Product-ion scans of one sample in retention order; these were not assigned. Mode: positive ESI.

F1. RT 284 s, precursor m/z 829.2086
699.1743 = 3
698.1743 = 12
697.1699 = 31
559.1104 = 2
538.1281 = 2
537.1227 = 10
536.1191 = 36
535.1176 = 100
534.1083 = 2
462.0850 = 6
461.0880 = 19
460.0852 = 58
456.0845 = 2
434.0920 = 4
433.0920 = 11
432.0910 = 36
347.0690 = 8
245.0431 = 2
244.0406 = 3
115.0408 = 2

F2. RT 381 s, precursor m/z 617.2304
617.2307 = 100
558.2125 = 3
558.0187 = 26
557.2026 = 3
540.0054 = 74
489.1789 = 3
477.9908 = 31
475.9911 = 15
457.9853 = 4
455.9888 = 17
437.1931 = 8
415.9739 = 13
413.9792 = 10
411.9789 = 3
395.9691 = 4
393.9725 = 13
391.9770 = 4
391.2179 = 4
375.0295 = 12
373.9698 = 3
357.0186 = 8
352.9426 = 3
351.9602 = 7
335.1885 = 7
331.9552 = 11
329.9623 = 3
318.1835 = 3
317.1808 = 17
300.9908 = 13
290.9279 = 4
289.9435 = 3
287.9461 = 3
282.9811 = 22
264.9706 = 13
246.9713 = 3
201.0105 = 3

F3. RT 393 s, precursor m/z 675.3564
675.3553 = 100
673.3765 = 5
577.5243 = 5
575.5030 = 7
513.3082 = 17

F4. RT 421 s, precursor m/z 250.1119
228.9805 = 3
218.9983 = 5
210.9700 = 4
200.9856 = 17
192.9556 = 4
190.9668 = 7
182.9748 = 34
172.9529 = 26
164.9636 = 20
154.9427 = 58
136.9320 = 100
131.0857 = 3
118.9220 = 40
107.0895 = 3
95.0873 = 3
93.0719 = 7
91.0565 = 3

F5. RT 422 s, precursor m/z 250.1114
218.9952 = 10
200.9844 = 21
192.9614 = 5
190.9643 = 11
182.9740 = 26
172.9534 = 29
164.9626 = 23
154.9429 = 54
136.9320 = 100
118.9216 = 42
98.9784 = 9
95.0875 = 7

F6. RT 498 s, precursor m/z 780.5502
780.5501 = 100
778.0418 = 3
723.4836 = 11
722.4789 = 28
721.4763 = 64
599.4978 = 8
598.4898 = 30
597.4840 = 57
577.5114 = 4
576.5061 = 17
575.5051 = 33
524.3198 = 3
502.3291 = 5
478.3311 = 5
465.2374 = 6
263.2361 = 3
239.2394 = 5
185.0745 = 2
184.0748 = 62
147.9877 = 2
146.9828 = 60
135.1123 = 3
86.0983 = 7

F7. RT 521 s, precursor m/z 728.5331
726.5057 = 2
725.5024 = 2
648.6348 = 4
604.5312 = 3
603.5278 = 11
602.5225 = 36
601.5183 = 100
600.5033 = 4
599.4989 = 7
340.2927 = 2
339.2913 = 8
338.2751 = 2
337.2736 = 8
319.2630 = 2
265.2531 = 9
264.2412 = 2
263.2385 = 7
247.2420 = 4
245.2287 = 2
184.0736 = 17
183.0424 = 8
175.1474 = 2
163.1472 = 2
151.1502 = 3
149.1324 = 3
148.9987 = 3
138.0555 = 3
137.1321 = 2
135.1185 = 3
133.1022 = 2
127.0158 = 2
123.1181 = 4
121.1040 = 3
109.1028 = 5
98.9863 = 2
95.0867 = 3

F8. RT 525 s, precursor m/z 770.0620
760.5720 = 2
759.5718 = 6
758.5693 = 10
722.4805 = 6
721.4805 = 11
598.5309 = 2
598.4820 = 3
597.4888 = 9
575.4991 = 5
502.3348 = 3
325.2176 = 3
195.0016 = 2
185.0785 = 5
184.0742 = 100
146.9829 = 14

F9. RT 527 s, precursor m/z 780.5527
780.5503 = 61
777.5381 = 1
724.4887 = 1
723.4924 = 6
722.4803 = 21
721.4785 = 43
600.4860 = 1
599.4971 = 4
598.4885 = 20
597.4860 = 42
577.5118 = 2
576.5078 = 9
575.5055 = 25
502.3347 = 3
478.3209 = 3
465.2401 = 3
441.2462 = 1
263.2390 = 2
239.2413 = 1
185.0786 = 5
184.0745 = 100
164.9923 = 2
147.9872 = 2
146.9827 = 56
125.0005 = 2
86.0987 = 5

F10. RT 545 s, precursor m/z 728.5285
726.4972 = 2
725.5044 = 5
604.5226 = 2
603.5276 = 13
602.5233 = 39
601.5182 = 100
600.5066 = 3
599.5031 = 7
553.5108 = 3
552.5070 = 2
340.2960 = 2
339.2896 = 9
338.2836 = 1
337.2742 = 6
265.2528 = 8
264.2390 = 2
263.2383 = 9
247.2441 = 4
245.2265 = 2
184.0751 = 4
183.0414 = 11
175.1512 = 2
163.1497 = 2
161.1346 = 2
151.1486 = 2
149.1344 = 2
148.9987 = 5
137.1319 = 2
135.1179 = 4
123.1179 = 4
121.1023 = 4
109.1048 = 4
97.1004 = 1
95.0868 = 3
83.0880 = 2
81.0716 = 3

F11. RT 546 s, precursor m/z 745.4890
745.4835 = 82
624.5043 = 9
623.5027 = 37
621.4883 = 4
604.5376 = 4
603.5223 = 4
602.5237 = 7
601.5157 = 30
577.5171 = 12
575.5085 = 9
574.4996 = 4
573.4895 = 8
552.4973 = 8
551.5062 = 25
489.2413 = 4
469.2646 = 4
467.2568 = 5
465.2363 = 5
337.2827 = 3
325.2163 = 6
313.2832 = 3
309.2964 = 5
308.2940 = 8
306.2805 = 6
301.2161 = 4
263.2337 = 3
196.0098 = 4
195.0033 = 100
184.0733 = 20
176.9919 = 4
148.9992 = 39
135.1176 = 3
109.1027 = 3
95.0873 = 5

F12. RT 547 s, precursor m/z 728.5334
725.5012 = 4
648.6320 = 1
604.5333 = 4
603.5279 = 13
602.5227 = 33
601.5186 = 100
600.5040 = 2
599.4983 = 6
577.5120 = 2
554.5139 = 1
553.5121 = 4
552.5059 = 2
551.5052 = 2
339.2906 = 7
338.2774 = 1
337.2743 = 5
265.2548 = 8
263.2371 = 7
247.2454 = 3
184.0741 = 5
183.0438 = 10
175.1495 = 2
163.1514 = 2
161.1335 = 2
155.0114 = 2
149.1315 = 2
148.9976 = 5
137.1329 = 2
135.1180 = 3
133.1029 = 2
123.1203 = 2
121.1036 = 3
109.1038 = 2
97.1035 = 2
95.0876 = 4
81.0714 = 1

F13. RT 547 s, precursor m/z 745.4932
745.4876 = 50
743.4688 = 3
624.5140 = 8
623.5005 = 34
603.5313 = 4
602.5240 = 11
601.5175 = 31
578.5153 = 4
577.5200 = 12
575.4925 = 3
573.4828 = 8
553.5091 = 3
552.5052 = 12
551.5012 = 20
507.2656 = 3
489.2407 = 6
469.2694 = 3
467.2496 = 6
443.2503 = 4
308.2953 = 10
301.2128 = 2
265.2570 = 4
239.2378 = 5
196.0057 = 7
195.0039 = 100
184.0739 = 23
176.9943 = 7
150.0040 = 4
148.9987 = 40
123.1180 = 3
109.1028 = 2
97.1019 = 3
95.0885 = 3

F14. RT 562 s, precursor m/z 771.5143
769.4856 = 5
768.4871 = 11
721.4737 = 3
631.5688 = 7
600.4991 = 4
599.5029 = 5
578.5237 = 11
577.5180 = 14
575.5049 = 4
491.2509 = 4
327.2251 = 4
309.3049 = 6
308.2956 = 26
265.2532 = 3
198.9753 = 5
195.0038 = 100
184.0744 = 43

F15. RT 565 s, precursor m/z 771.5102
769.4805 = 11
768.4819 = 6
758.5740 = 3
632.5776 = 4
631.5692 = 4
600.4990 = 3
599.5016 = 6
597.4910 = 3
578.5229 = 9
577.5187 = 25
551.5085 = 3
489.2540 = 3
327.2296 = 4
325.2097 = 4
309.2998 = 8
308.2968 = 31
306.2818 = 3
196.0084 = 3
195.0036 = 100
184.0742 = 33
170.9781 = 3

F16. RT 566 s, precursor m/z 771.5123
769.4720 = 7
768.4845 = 11
758.5808 = 3
631.5750 = 6
600.5018 = 3
599.5001 = 8
597.4971 = 5
579.5192 = 5
578.5272 = 7
577.5156 = 20
575.5071 = 3
489.2374 = 4
467.2502 = 4
337.1663 = 3
327.2301 = 3
325.2082 = 3
309.3001 = 6
308.2953 = 27
265.2505 = 3
198.9762 = 7
195.0037 = 100
185.0771 = 4
184.0758 = 36
176.9939 = 5

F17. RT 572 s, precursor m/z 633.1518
633.1494 = 100
358.0733 = 6
357.0708 = 14
356.0689 = 8
355.0714 = 4
287.0117 = 6
285.0063 = 5
227.0425 = 5
225.0567 = 5
223.0656 = 7

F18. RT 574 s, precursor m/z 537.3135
537.3101 = 100
282.2805 = 13
184.0721 = 3

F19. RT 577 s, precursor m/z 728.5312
726.5067 = 2
725.5024 = 7
604.5382 = 2
603.5273 = 14
602.5233 = 33
601.5197 = 100
600.5070 = 4
599.4997 = 9
598.4899 = 1
577.5131 = 3
553.5138 = 6
552.5090 = 3
340.2923 = 2
339.2910 = 7
338.2766 = 2
337.2754 = 6
265.2546 = 7
263.2376 = 8
247.2419 = 2
245.2258 = 2
184.0749 = 2
183.0428 = 9
165.1674 = 2
163.1505 = 2
155.0124 = 2
149.1342 = 3
148.9981 = 8
137.1340 = 2
135.1179 = 4
123.1191 = 3
121.1017 = 4
111.1188 = 2
109.1028 = 5
97.1041 = 2
95.0879 = 3
81.0715 = 2

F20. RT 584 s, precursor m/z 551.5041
551.5060 = 100
239.2367 = 25
137.1347 = 5
109.1025 = 11
95.0901 = 10

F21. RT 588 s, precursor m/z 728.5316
726.5092 = 2
725.5024 = 8
604.5257 = 2
603.5311 = 14
602.5248 = 39
601.5198 = 100
600.5050 = 5
599.5001 = 11
577.5192 = 3
553.5110 = 4
552.5079 = 3
340.2957 = 2
339.2897 = 10
338.2790 = 2
337.2757 = 8
266.2599 = 2
265.2541 = 8
263.2378 = 9
247.2427 = 3
245.2293 = 2
183.0429 = 10
163.1491 = 3
161.1338 = 2
155.0119 = 3
149.1322 = 3
148.9984 = 10
147.1165 = 2
137.1340 = 3
135.1176 = 5
123.1185 = 4
121.1025 = 4
111.1184 = 2
109.1017 = 5
97.1026 = 2
95.0870 = 7
81.0714 = 5

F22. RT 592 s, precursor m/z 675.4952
579.5331 = 6
578.5217 = 42
577.5179 = 100
576.5082 = 12
575.5026 = 42
549.4883 = 3
339.2874 = 7
313.2732 = 14
265.2517 = 5
263.2340 = 7
239.2383 = 6
155.0105 = 9
149.1361 = 4
135.1197 = 6
123.1193 = 4
121.1010 = 4
111.1207 = 3
98.9835 = 3
97.1023 = 3
95.0882 = 4

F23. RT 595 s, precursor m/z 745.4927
745.4844 = 41
624.5051 = 10
623.5009 = 24
621.4823 = 3
620.4641 = 3
619.4723 = 8
603.5272 = 4
602.5200 = 6
601.5197 = 23
599.5008 = 3
597.4876 = 2
578.5244 = 12
577.5189 = 50
574.4846 = 3
573.4835 = 5
552.5052 = 8
551.5049 = 22
489.2487 = 3
469.2676 = 4
467.2562 = 4
339.2902 = 3
313.2758 = 5
308.2933 = 3
265.2532 = 3
263.2399 = 3
239.2371 = 5
196.0077 = 3
195.0042 = 100
184.0732 = 4
176.9932 = 3
170.9813 = 3
148.9984 = 46
123.1189 = 3
121.1038 = 2
109.1017 = 4
95.0880 = 3

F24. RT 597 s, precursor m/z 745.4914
745.4823 = 39
624.5051 = 7
623.5021 = 28
621.4841 = 3
620.4764 = 2
619.4692 = 5
603.5257 = 3
602.5237 = 7
601.5186 = 17
599.5000 = 2
597.4888 = 3
578.5253 = 8
577.5197 = 43
575.5047 = 2
574.4894 = 3
573.4867 = 4
552.5072 = 8
551.5043 = 18
489.2507 = 3
469.2705 = 4
467.2546 = 4
339.2896 = 2
313.2759 = 4
308.2926 = 3
301.2116 = 3
265.2526 = 6
239.2368 = 5
196.0081 = 4
195.0042 = 100
184.0736 = 5
176.9912 = 3
148.9984 = 37
135.1143 = 2
123.1191 = 3
121.1026 = 2
95.0864 = 4

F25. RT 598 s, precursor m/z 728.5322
726.5117 = 4
725.5056 = 9
629.5545 = 2
604.5357 = 2
603.5303 = 13
602.5228 = 35
601.5201 = 100
600.5059 = 4
599.4999 = 13
578.5192 = 2
577.5152 = 5
553.5088 = 4
552.5109 = 2
340.2942 = 2
339.2887 = 7
338.2790 = 2
337.2740 = 7
265.2531 = 7
264.2413 = 2
263.2379 = 7
247.2423 = 2
183.0431 = 8
163.1515 = 2
161.1332 = 2
155.0134 = 3
149.1348 = 2
148.9990 = 9
137.1340 = 3
135.1192 = 4
123.1182 = 2
121.1017 = 4
111.1178 = 2
109.1022 = 4
97.1030 = 2
83.0880 = 2
81.0715 = 3

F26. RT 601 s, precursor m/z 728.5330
726.5075 = 4
725.5015 = 10
604.5339 = 2
603.5292 = 14
602.5224 = 37
601.5195 = 100
600.5063 = 4
599.5007 = 12
577.5132 = 5
553.5101 = 4
339.2896 = 8
337.2744 = 7
265.2538 = 9
263.2374 = 5
247.2462 = 2
245.2299 = 2
201.0544 = 2
183.0424 = 8
163.1492 = 3
155.0111 = 2
151.1495 = 2
149.1327 = 2
148.9986 = 12
137.1333 = 3
135.1185 = 3
123.1174 = 2
121.1029 = 4
111.1181 = 2
109.1027 = 4
107.0867 = 2
98.9858 = 2
97.1020 = 2
95.0869 = 5
93.0722 = 2
83.0874 = 2
81.0717 = 2

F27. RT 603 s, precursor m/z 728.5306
726.5078 = 3
725.5034 = 10
724.5018 = 2
604.5374 = 2
603.5286 = 13
602.5228 = 38
601.5200 = 100
600.5063 = 5
599.4981 = 14
598.4895 = 2
577.5121 = 4
553.5090 = 3
552.5105 = 2
339.2911 = 9
338.2764 = 2
337.2755 = 7
265.2548 = 7
263.2382 = 8
247.2440 = 3
245.2261 = 2
201.0546 = 2
184.0745 = 2
183.0432 = 8
165.1647 = 2
155.0119 = 3
151.1496 = 2
149.1323 = 3
148.9986 = 15
137.1341 = 2
135.1191 = 4
123.1185 = 4
121.1020 = 5
109.1033 = 6
97.1047 = 2
95.0877 = 6
81.0728 = 3

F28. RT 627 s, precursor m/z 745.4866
745.4821 = 58
624.5084 = 11
623.5020 = 35
621.4871 = 5
619.4744 = 3
603.5328 = 3
602.5211 = 8
601.5197 = 36
599.5005 = 3
578.5226 = 9
577.5181 = 50
575.5072 = 3
573.4858 = 5
553.5186 = 3
552.5078 = 5
551.5027 = 14
489.2440 = 5
467.4489 = 3
467.2546 = 11
465.2342 = 5
339.2892 = 3
337.2784 = 4
313.2779 = 6
301.2137 = 5
265.2511 = 7
263.2382 = 5
247.2420 = 3
239.2316 = 3
196.0096 = 4
195.0038 = 100
184.0748 = 49
176.9925 = 4
148.9984 = 53
135.1171 = 3
123.1151 = 3
109.1026 = 5

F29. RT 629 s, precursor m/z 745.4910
745.4809 = 67
743.4557 = 3
624.5069 = 12
623.4995 = 40
622.4916 = 3
621.4833 = 4
619.4644 = 3
602.5321 = 7
601.5160 = 27
578.5206 = 13
577.5188 = 49
573.4805 = 4
552.5092 = 7
551.5074 = 21
489.2523 = 6
469.2794 = 5
468.2474 = 3
467.2551 = 11
465.2275 = 4
443.2560 = 3
339.2960 = 3
337.2754 = 3
325.2126 = 3
313.2816 = 4
301.2158 = 7
265.2515 = 6
247.2437 = 3
239.2413 = 7
195.0038 = 100
185.0758 = 3
184.0743 = 60
170.9819 = 3
148.9985 = 61
111.1171 = 3
109.1024 = 3
81.0723 = 3

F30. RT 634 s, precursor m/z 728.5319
726.5084 = 8
725.5060 = 18
629.5521 = 4
604.5389 = 3
603.5319 = 12
602.5229 = 36
601.5196 = 100
600.5024 = 5
599.4980 = 20
598.4938 = 2
578.5172 = 2
577.5135 = 8
576.5107 = 3
553.5150 = 2
339.2883 = 8
338.2815 = 3
337.2733 = 6
266.2623 = 2
265.2534 = 7
263.2398 = 8
247.2403 = 3
245.2238 = 2
201.0549 = 3
183.0423 = 8
155.0112 = 2
150.0032 = 2
149.1328 = 4
148.9979 = 21
147.1192 = 2
137.1307 = 2
135.1171 = 4
123.1183 = 3
121.1019 = 4
109.1034 = 4
95.0870 = 4
83.0871 = 3

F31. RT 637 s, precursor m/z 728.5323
726.5057 = 9
725.5035 = 22
629.5553 = 5
605.5405 = 3
604.5436 = 2
603.5270 = 14
602.5239 = 35
601.5186 = 100
600.5002 = 6
599.4982 = 19
598.4972 = 3
578.5245 = 2
577.5152 = 7
553.5133 = 2
339.2890 = 6
337.2753 = 7
265.2544 = 6
263.2361 = 7
247.2439 = 2
245.2268 = 4
201.0549 = 2
183.0432 = 7
175.1518 = 2
163.1522 = 2
153.1295 = 2
150.0024 = 2
149.1352 = 4
148.9972 = 22
135.1178 = 5
123.1182 = 4
121.1019 = 4
111.1181 = 2
109.1031 = 4
107.0883 = 2
95.0869 = 4
81.0722 = 4

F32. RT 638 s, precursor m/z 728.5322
726.5020 = 5
725.5014 = 18
629.5521 = 3
604.5328 = 4
603.5315 = 14
602.5222 = 36
601.5200 = 100
600.5013 = 7
599.4982 = 18
598.4877 = 5
578.5176 = 3
577.5151 = 7
340.2939 = 3
339.2895 = 8
338.2797 = 3
337.2743 = 6
319.2608 = 3
265.2539 = 8
264.2378 = 3
263.2358 = 8
247.2439 = 3
201.0547 = 3
183.0432 = 9
150.0044 = 3
149.1331 = 4
148.9990 = 25
147.1190 = 2
137.1347 = 3
135.1164 = 6
133.1032 = 3
123.1203 = 4
121.1050 = 3
109.1025 = 4
97.1020 = 3
95.0880 = 6
81.0722 = 5

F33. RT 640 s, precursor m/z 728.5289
726.5075 = 5
725.5039 = 20
724.4999 = 2
630.5559 = 2
629.5479 = 3
627.5242 = 2
604.5352 = 3
603.5292 = 10
602.5231 = 29
601.5200 = 100
600.5040 = 7
599.5001 = 19
598.4938 = 3
578.5194 = 2
577.5137 = 8
576.5021 = 2
553.5109 = 2
339.2910 = 6
338.2819 = 2
337.2725 = 4
265.2518 = 7
263.2381 = 7
247.2427 = 2
245.2259 = 2
201.0548 = 2
183.0431 = 7
161.1351 = 2
155.0128 = 3
149.1338 = 2
148.9991 = 22
137.1324 = 2
135.1181 = 2
123.1160 = 3
111.1177 = 2
97.1030 = 2
95.0865 = 6

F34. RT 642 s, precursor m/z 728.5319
726.5125 = 6
725.5023 = 19
630.5486 = 2
629.5441 = 3
604.5342 = 4
603.5293 = 13
602.5236 = 29
601.5205 = 100
600.5001 = 6
599.4976 = 18
598.5003 = 2
578.5213 = 3
577.5085 = 7
469.2706 = 2
339.2911 = 7
338.2778 = 2
337.2731 = 8
265.2545 = 8
264.2439 = 2
263.2400 = 6
247.2440 = 2
245.2253 = 2
183.0411 = 6
155.0117 = 2
151.0040 = 2
149.1370 = 3
148.9992 = 23
137.1354 = 2
135.1181 = 5
123.1202 = 2
121.1006 = 4
109.1002 = 4
97.1026 = 2
95.0861 = 4
83.0873 = 2
81.0724 = 3

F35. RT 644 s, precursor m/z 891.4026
746.4806 = 4
745.4700 = 10
726.5085 = 7
725.5065 = 11
724.4958 = 46
723.4939 = 100
723.3962 = 3
720.4523 = 4
719.4536 = 4
603.5324 = 4
599.4930 = 5
598.4913 = 12
597.4863 = 39
576.4959 = 6
575.5040 = 13
467.2552 = 6
443.2597 = 3
148.9978 = 46

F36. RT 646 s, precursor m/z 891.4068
846.3997 = 5
845.4112 = 7
802.3859 = 4
745.4789 = 6
726.5133 = 6
725.5084 = 18
724.4961 = 52
723.4918 = 100
721.4865 = 5
720.4563 = 7
625.5184 = 5
599.4943 = 5
598.4938 = 14
597.4863 = 36
576.5039 = 4
575.5038 = 18
467.2533 = 4
443.2544 = 4
239.2370 = 4
148.9987 = 39

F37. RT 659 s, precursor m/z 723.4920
723.4926 = 66
721.4762 = 2
626.5192 = 3
625.5167 = 5
623.4998 = 2
615.4946 = 3
604.5355 = 2
603.5356 = 5
602.5239 = 4
601.5200 = 15
600.5060 = 2
599.4976 = 6
598.4900 = 21
597.4863 = 55
577.5123 = 5
576.5062 = 14
575.5060 = 30
552.4985 = 2
551.5049 = 4
468.2615 = 2
467.2563 = 10
461.2696 = 3
443.2511 = 5
337.2709 = 2
263.2360 = 4
245.2274 = 2
239.2380 = 4
183.0451 = 2
167.0099 = 3
150.0020 = 2
148.9987 = 100
123.1191 = 3
109.1038 = 3
97.1035 = 2
95.0872 = 4
81.0718 = 2

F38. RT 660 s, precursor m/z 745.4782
745.4756 = 100
743.4565 = 5
641.5137 = 3
624.5070 = 7
623.5023 = 28
621.4860 = 3
602.5280 = 6
601.5211 = 19
599.4963 = 2
578.5263 = 2
577.5207 = 9
552.5054 = 5
551.5027 = 10
490.2393 = 4
489.2402 = 7
470.2766 = 2
469.2630 = 4
468.2505 = 3
467.2559 = 10
465.2367 = 4
463.2179 = 2
461.2107 = 4
443.2539 = 3
339.2861 = 3
325.2118 = 5
313.2766 = 2
301.2124 = 6
265.2490 = 2
263.2402 = 2
196.0139 = 1
195.0040 = 46
184.0755 = 5
170.9846 = 4
148.9989 = 39
97.1027 = 2
95.0882 = 2

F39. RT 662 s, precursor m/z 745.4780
745.4761 = 100
743.4648 = 2
641.5084 = 2
624.5014 = 4
623.5021 = 21
622.4893 = 1
621.4894 = 3
619.4739 = 2
602.5230 = 2
601.5188 = 12
578.5224 = 2
577.5233 = 7
573.4887 = 2
551.5001 = 5
490.2404 = 3
489.2352 = 7
469.2628 = 3
468.2640 = 2
467.2552 = 8
466.2412 = 1
465.2316 = 4
463.2196 = 1
461.2006 = 2
443.2498 = 4
339.2926 = 1
325.2118 = 2
302.2183 = 1
301.2116 = 3
265.2541 = 1
195.0040 = 23
184.0738 = 6
170.9805 = 3
167.0096 = 1
165.1678 = 1
148.9987 = 26
135.1227 = 1

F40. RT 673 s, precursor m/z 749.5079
749.5067 = 76
747.4839 = 53
746.4780 = 88
745.4768 = 15
641.5131 = 4
627.5323 = 7
625.5108 = 8
624.5050 = 30
623.5002 = 60
622.4935 = 3
621.4869 = 7
603.5251 = 4
602.5232 = 14
601.5183 = 26
577.5214 = 12
491.2482 = 4
490.2286 = 4
469.2644 = 7
468.2607 = 10
467.2519 = 12
465.2403 = 7
325.2135 = 4
302.2192 = 3
301.2130 = 9
265.2574 = 3
263.2373 = 5
247.2391 = 4
196.0083 = 3
195.0029 = 12
184.0776 = 5
170.9820 = 5
150.0002 = 4
148.9986 = 100
137.1329 = 6
123.1217 = 3
95.0872 = 3

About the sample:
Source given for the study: food metagenome
Mass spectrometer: maXis
Study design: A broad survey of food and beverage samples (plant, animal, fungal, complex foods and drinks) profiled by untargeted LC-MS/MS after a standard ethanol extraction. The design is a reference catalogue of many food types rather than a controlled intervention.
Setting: solid material, frozen
Extract: ethanol-water (19:1)
Food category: food_source_plant
Method: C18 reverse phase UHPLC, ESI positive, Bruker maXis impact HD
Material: Persimmon_raw
Project: GFOP - Food - Beverage - Data set 1
Keywords: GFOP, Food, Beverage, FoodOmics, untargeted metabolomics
